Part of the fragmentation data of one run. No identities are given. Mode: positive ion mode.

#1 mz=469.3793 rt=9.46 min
222.908[14%]
284.811[16%]
287.170[19%]
298.888[11%]
303.043[21%]
335.204[12%]
420.790[11%]
422.790[24%]
423.788[12%]
440.795[20%]
448.078[17%]
467.351[16%]
469.381[100%]

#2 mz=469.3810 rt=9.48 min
90.977[12%]
158.961[13%]
262.862[17%]
265.107[21%]
287.163[4%]
302.848[11%]
322.891[16%]
323.003[23%]
344.826[25%]
374.908[17%]
404.984[15%]
420.791[4%]
424.792[9%]
467.368[14%]
469.383[100%]

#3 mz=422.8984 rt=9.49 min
200.923[26%]
208.911[46%]
222.912[72%]
240.920[93%]
244.893[82%]
278.916[31%]
286.983[31%]
296.869[33%]
297.999[8%]
298.965[8%]
300.887[50%]
308.902[100%]
308.980[25%]
342.828[34%]
342.855[33%]
360.854[52%]
376.851[32%]
376.894[27%]
377.898[25%]
421.211[29%]

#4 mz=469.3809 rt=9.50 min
158.966[11%]
175.041[2%]
184.884[11%]
231.085[3%]
287.182[15%]
298.880[4%]
302.867[10%]
306.094[7%]
331.032[3%]
402.802[10%]
424.790[6%]
425.823[10%]
440.816[12%]
452.790[8%]
467.330[11%]
469.380[100%]

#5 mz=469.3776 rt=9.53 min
80.949[9%]
132.986[2%]
262.899[7%]
267.043[8%]
271.009[5%]
330.870[11%]
340.989[7%]
344.822[6%]
352.798[7%]
352.842[9%]
407.270[4%]
407.727[2%]
413.204[8%]
420.779[2%]
421.251[4%]
422.784[8%]
423.807[14%]
440.783[9%]
469.379[100%]

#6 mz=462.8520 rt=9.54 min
85.088[6%]
90.978[21%]
158.967[63%]
169.881[5%]
189.026[9%]
218.935[23%]
226.954[100%]
313.151[5%]
329.204[21%]
378.813[20%]
400.842[16%]
442.996[15%]
447.415[30%]
448.019[23%]
461.053[16%]

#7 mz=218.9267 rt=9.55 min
82.947[77%]
159.087[24%]
180.105[100%]

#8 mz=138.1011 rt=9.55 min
137.106[100%]
138.103[45%]
138.175[24%]

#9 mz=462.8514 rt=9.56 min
82.989[4%]
90.977[23%]
158.969[18%]
173.083[17%]
210.801[3%]
226.951[100%]
226.978[13%]
298.078[24%]
348.908[14%]
392.981[11%]
394.029[11%]
394.939[10%]
418.120[8%]
420.791[7%]

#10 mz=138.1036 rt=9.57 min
98.098[91%]
135.969[100%]

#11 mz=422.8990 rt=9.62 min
80.947[19%]
222.908[80%]
225.920[18%]
240.916[100%]
240.963[17%]
242.914[26%]
244.885[19%]
258.928[23%]
280.908[20%]
286.100[20%]
286.987[16%]
308.905[49%]
309.913[24%]
330.889[14%]
332.888[22%]
338.867[14%]
353.193[12%]
355.011[16%]
357.005[22%]
360.855[16%]
361.854[28%]
376.893[5%]
394.798[18%]

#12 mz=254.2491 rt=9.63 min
212.241[29%]
254.248[100%]

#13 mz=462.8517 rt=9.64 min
90.977[30%]
92.981[5%]
101.884[5%]
158.962[100%]
174.941[23%]
200.922[15%]
226.921[20%]
226.953[76%]
227.823[10%]
228.769[5%]
228.951[12%]
257.095[19%]
281.333[5%]
294.935[10%]
316.373[5%]
327.054[14%]
332.095[23%]
369.965[29%]
392.968[10%]
395.213[17%]
400.811[27%]
424.061[24%]
460.301[15%]
461.274[13%]

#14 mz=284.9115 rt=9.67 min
80.948[34%]
90.975[36%]
150.993[20%]
155.140[6%]
216.923[100%]
217.924[18%]
221.898[6%]
222.911[27%]
235.092[19%]
239.007[35%]
240.920[44%]
283.200[40%]

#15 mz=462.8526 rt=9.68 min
158.963[17%]
171.130[16%]
211.098[22%]
226.952[100%]
302.853[13%]
326.866[14%]
327.037[13%]
328.074[12%]
351.014[20%]
364.135[9%]
392.926[13%]
424.071[11%]
447.067[9%]
460.253[25%]
460.965[13%]

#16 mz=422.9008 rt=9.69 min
216.919[33%]
218.918[21%]
222.905[100%]
226.938[19%]
240.917[84%]
262.895[40%]
280.921[36%]
282.114[27%]
287.158[10%]
298.929[14%]
300.874[18%]
308.905[69%]
309.919[36%]
312.874[22%]
331.892[25%]
338.043[8%]
354.978[42%]
358.836[20%]
360.864[23%]
377.892[5%]
397.207[7%]
404.981[29%]

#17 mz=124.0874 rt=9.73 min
105.956[2%]
124.087[100%]

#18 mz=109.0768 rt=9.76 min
90.977[16%]
109.076[100%]

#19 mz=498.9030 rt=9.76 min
90.979[44%]
158.964[41%]
226.251[13%]
226.952[100%]
291.966[7%]
294.946[17%]
322.862[26%]
347.004[4%]
362.938[13%]
390.766[17%]
390.856[33%]
391.852[18%]
430.923[27%]
438.869[13%]
455.865[11%]

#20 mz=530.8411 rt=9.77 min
120.988[32%]
158.964[71%]
175.077[7%]
226.953[100%]
266.930[11%]
300.878[13%]
352.092[6%]
392.797[6%]
395.178[24%]
398.800[18%]
400.854[20%]
461.075[16%]
463.190[5%]
466.882[21%]
481.011[19%]
510.982[11%]
528.399[26%]

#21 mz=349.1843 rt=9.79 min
149.965[14%]
158.967[7%]
215.082[7%]
226.950[10%]
279.897[11%]
301.882[7%]
332.944[7%]
349.183[100%]

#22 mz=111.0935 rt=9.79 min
111.068[24%]
111.090[100%]

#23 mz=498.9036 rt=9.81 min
90.978[16%]
177.072[14%]
178.984[17%]
184.888[12%]
186.908[3%]
226.951[100%]
227.966[10%]
249.185[12%]
256.959[3%]
294.957[9%]
298.028[10%]
300.887[17%]
301.882[12%]
304.855[16%]
322.865[47%]
340.872[10%]
342.843[5%]
345.849[12%]
362.862[10%]
363.109[12%]
365.024[14%]
390.855[34%]
430.976[14%]
436.875[15%]
452.815[6%]
479.364[9%]
480.782[11%]
482.486[10%]

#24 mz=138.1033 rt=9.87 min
97.067[51%]
97.080[39%]
98.957[20%]
138.100[100%]

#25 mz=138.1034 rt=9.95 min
84.960[15%]
84.991[10%]
96.069[9%]
97.088[10%]
102.971[12%]
110.091[8%]
120.978[22%]
122.074[13%]
138.105[100%]

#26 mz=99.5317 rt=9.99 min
79.019[43%]
80.990[4%]
87.004[14%]
88.022[100%]
90.008[4%]
91.026[5%]
96.011[7%]
97.028[76%]

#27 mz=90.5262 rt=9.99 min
79.018[48%]
83.379[23%]
88.023[100%]
88.527[30%]

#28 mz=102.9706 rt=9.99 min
79.017[4%]
84.959[100%]
88.023[21%]
97.029[21%]
102.971[29%]

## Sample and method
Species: Homo sapiens
Acquired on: maXis
Preparation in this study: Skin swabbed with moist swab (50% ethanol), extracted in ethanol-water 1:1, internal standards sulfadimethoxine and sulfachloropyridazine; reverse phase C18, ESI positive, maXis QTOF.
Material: facial skin swab
Clinical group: healthy
Method: C18 reverse phase, ESI positive, maXis
Extract: ethanol-water 1:1
Project: Shiseido skin samples
Tags: skin, beauty products
